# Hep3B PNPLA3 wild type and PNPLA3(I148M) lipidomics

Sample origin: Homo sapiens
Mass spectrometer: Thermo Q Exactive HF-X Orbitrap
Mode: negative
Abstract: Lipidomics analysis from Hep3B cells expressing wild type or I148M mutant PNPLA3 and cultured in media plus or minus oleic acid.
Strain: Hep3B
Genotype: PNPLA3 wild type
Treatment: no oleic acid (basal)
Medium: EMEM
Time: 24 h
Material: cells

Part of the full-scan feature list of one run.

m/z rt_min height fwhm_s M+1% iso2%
831.6476 10.78 2.0e5 4 - -
1025.2528 10.78 2.0e5 6 - -
455.4106 10.78 1.8e5 7 - -
483.4416 10.78 1.4e5 9 - -
467.4469 10.78 1.3e5 11 - -
411.3842 10.78 1.2e5 11 - -
315.2539 10.78 1.1e5 7 - -
1559.0965 10.78 1.1e5 9 - -
474.2860 10.78 9.7e4 11 - -
480.3559 10.78 8.5e4 7 - -
734.5370 10.80 3.3e5 4 - -
1462.0724 10.80 3.2e5 4 - -
762.1055 10.80 3.1e5 6 52 -
1447.1243 10.80 2.5e5 4 107 -
1465.0747 10.80 2.1e5 6 86 -
1568.0675 10.80 2.0e5 8 89 -
297.1623 10.80 1.3e5 12 - -
1583.1074 10.80 1.3e5 13 - -
750.1398 10.80 1.1e5 10 - -
898.4820 10.81 2.7e5 4 - -
648.4824 10.81 1.8e5 3 - -
880.4871 10.81 1.3e5 9 - -
709.4831 10.81 9.7e4 7 - -
799.6109 10.83 3.6e5 7 - -
762.8926 10.83 3.2e5 8 50 -
752.5765 10.83 1.2e5 4 - -
892.4657 10.84 2.4e5 8 - -
762.5739 10.86 3.6e5 7 - -
768.6811 10.86 2.5e5 8 - -
756.4091 10.86 2.3e5 9 - -
1552.0397 10.87 3.6e5 6 81 -
857.5150 10.89 2.5e5 8 - -
1479.1122 10.89 1.6e5 10 - -
864.5739 10.90 2.7e5 11 72 -
713.5596 10.90 2.4e5 10 - -
776.3893 10.91 2.8e5 6 - -
879.5925 10.91 2.3e5 8 - -
771.2678 10.91 2.2e5 17 - -
783.9080 10.91 1.8e5 10 - -
912.5215 10.91 1.7e5 5 - -
302.8324 10.91 1.7e5 9 - -
1576.0772 10.93 3.6e5 6 103 -
777.9408 10.94 3.7e5 10 - -
1546.0877 10.94 1.9e5 7 119 -
1570.0880 10.96 2.5e5 9 104 -
793.5349 10.97 2.9e5 16 - -
720.4981 10.99 3.4e5 10 56 -
1641.0986 10.99 3.3e5 4 75 50
777.1729 10.99 1.7e5 7 - -
439.4154 10.99 1.2e5 8 - -
722.5352 11.00 3.6e5 7 - -
811.5343 11.00 2.8e5 6 - -
819.6787 11.03 2.5e5 9 - -
1537.1144 11.03 2.4e5 12 - -
206.6402 11.03 1.8e5 12 - -
746.5134 11.05 3.3e5 7 55 -
206.6454 11.05 1.7e5 11 - -
761.5766 11.05 1.6e5 10 - -
768.5464 11.06 3.3e5 9 - -
928.6063 11.06 2.2e5 10 - -
833.5274 11.06 1.9e5 12 - -
1626.0927 11.06 1.7e5 8 103 -
200.6403 11.06 1.1e5 7 - -
1634.1366 11.07 3.3e5 8 - -
912.5209 11.07 1.9e5 8 - -
777.1561 11.09 2.0e5 6 - -
826.4173 11.09 1.9e5 5 - -
302.8333 11.09 1.5e5 8 - -
757.4833 11.09 1.4e5 5 - -
206.8959 11.09 1.1e5 6 - -
785.5181 11.10 2.7e5 10 - -
956.5207 11.10 2.1e5 10 - -
1594.0951 11.10 1.7e5 10 - -
1636.1413 11.10 1.6e5 6 - -
903.5210 11.10 1.4e5 6 - -
1447.0563 11.15 3.6e5 13 62 -
792.5522 11.15 3.4e5 7 - -
920.5647 11.15 3.4e5 13 58 -
1635.1404 11.15 2.7e5 9 - -
248.9600 11.16 2.6e5 12 - -
770.5788 11.16 1.7e5 4 - -
836.5813 11.16 1.7e5 14 - -
857.5159 11.18 2.6e5 5 - -
853.6282 11.18 1.5e5 7 - -
856.5117 11.19 2.9e5 8 - -
1616.0864 11.19 2.3e5 4 116 -
1428.0053 11.21 2.2e5 7 77 -
701.5842 11.22 1.8e5 8 - -
1573.1005 11.22 1.8e5 6 - -
1593.0931 11.22 1.7e5 14 - -
879.5947 11.23 3.6e5 13 - -
868.4660 11.23 3.5e5 8 - -
733.6856 11.23 2.6e5 6 - -
852.5013 11.23 2.4e5 6 - -
303.2327 11.23 2.3e5 10 - -
473.2818 11.23 1.9e5 8 - -
715.4747 11.25 2.2e5 9 - -
1601.0638 11.26 3.0e5 13 - -
899.5655 11.28 3.2e5 8 53 -
747.6160 11.31 2.8e5 38 - -
325.1841 11.31 2.5e5 16 - -
1015.5081 11.32 3.6e5 6 - -
764.4194 11.32 2.9e5 7 - -
878.9127 11.32 2.6e5 5 - -
232.9313 11.32 2.4e5 5 - -
744.5425 11.32 2.1e5 23 - -
221.3936 11.33 3.5e5 6 - -
759.3924 11.33 2.7e5 6 - -
221.6384 11.33 2.6e5 5 - -
795.9761 11.33 2.5e5 16 - -
302.8284 11.33 2.5e5 16 - -
221.6438 11.33 2.5e5 4 - -
894.2948 11.33 2.4e5 5 - -
771.7380 11.33 2.4e5 8 - -
809.2287 11.33 2.1e5 10 - -
765.1367 11.33 2.1e5 5 - -
1602.0678 11.33 2.1e5 14 - -
221.3872 11.35 3.6e5 6 - -
1513.0459 11.35 2.7e5 5 75 -
765.9168 11.35 2.3e5 5 - -
815.5075 11.35 2.2e5 10 - -
851.5647 11.35 2.0e5 21 - -
1527.0451 11.35 1.7e5 10 - -
297.1527 11.35 1.7e5 8 - -
1669.1230 11.36 3.3e5 8 101 -
762.5979 11.36 2.4e5 9 - -
200.6402 11.36 1.7e5 17 - -
894.4821 11.38 2.6e5 12 - -
848.5442 11.38 2.6e5 16 - -
872.5545 11.38 2.1e5 11 - -
222.8777 11.39 2.1e5 5 - -
226.9779 11.39 2.0e5 6 - -
731.6220 11.39 1.9e5 22 - -
933.5222 11.39 1.7e5 11 - -
214.3872 11.41 2.5e5 4 - -
803.1497 11.41 1.3e5 5 - -
802.9919 11.44 1.6e5 10 - -
1480.0390 11.44 1.6e5 8 118 -
727.6475 11.44 1.4e5 29 - -
813.5635 11.44 1.3e5 6 - -
1586.1345 11.45 2.5e5 14 102 -
249.9778 11.45 1.2e5 31 - -
932.5178 11.47 2.0e5 11 - -
858.5262 11.47 1.6e5 5 - -
894.5484 11.47 1.5e5 8 - -
714.1646 11.47 1.2e5 6 - -
898.5703 11.47 1.1e5 9 - -
714.8686 11.47 9.5e4 7 - -
938.5347 11.48 1.6e5 14 - -
1447.0550 11.48 1.5e5 4 - -
715.6104 11.48 8.1e4 16 - -
1499.0876 11.50 3.5e5 12 - -
1430.0204 11.50 1.7e5 4 - -
844.4658 11.50 1.6e5 10 60 -
850.4842 11.50 1.5e5 8 - -
1456.0346 11.51 1.6e5 8 90 -
708.9753 11.51 1.4e5 6 - -
673.4807 11.51 7.1e4 18 - -
297.1623 11.51 6.4e4 9 - -
425.4000 11.52 1.6e5 67 - -
484.9999 11.52 7.1e4 6 - -
482.3359 11.52 6.1e4 7 - -
1568.0902 11.54 3.0e5 10 120 47
214.1346 11.54 1.6e5 62 - -
1526.0359 11.54 1.2e5 7 123 -
734.6882 11.54 1.0e5 10 - -
803.8462 11.54 1.0e5 10 - -
407.1686 11.54 8.4e4 8 - -
1592.0817 11.54 7.6e4 12 136 -
878.5167 11.55 3.0e5 10 65 -
473.2827 11.55 1.8e5 19 - -
810.1010 11.55 1.3e5 8 - -
202.6324 11.55 9.2e4 10 - -
795.6342 11.55 8.1e4 19 - -
817.2947 11.55 7.9e4 10 - -
220.8771 11.55 7.3e4 14 - -
1594.1014 11.57 2.3e5 12 68 39
1576.0518 11.57 1.6e5 5 60 -
740.9024 11.57 1.5e5 8 - -
811.6214 11.57 1.5e5 7 - -
810.9615 11.57 1.4e5 8 - -
742.6323 11.57 1.4e5 10 58 -
1622.0590 11.57 1.4e5 5 109 59
778.6376 11.57 1.4e5 22 - -
339.1998 11.57 1.2e5 60 - -
719.5861 11.57 1.0e5 10 - -
812.5813 11.57 8.9e4 6 - -
397.3687 11.57 8.9e4 17 - -
736.5821 11.57 8.4e4 18 - -
894.4826 11.58 2.2e5 9 57 -
1482.0515 11.58 2.1e5 6 98 63
299.9190 11.58 1.9e5 8 - -
1500.0880 11.58 1.7e5 11 - -
740.1520 11.58 1.4e5 10 - -
1542.0711 11.58 1.1e5 11 104 -
411.3842 11.58 1.1e5 59 - -
1574.0423 11.58 1.0e5 5 - -
770.5719 11.58 8.6e4 12 - -
202.6374 11.58 8.2e4 8 - -
233.9301 11.58 6.3e4 10 - -
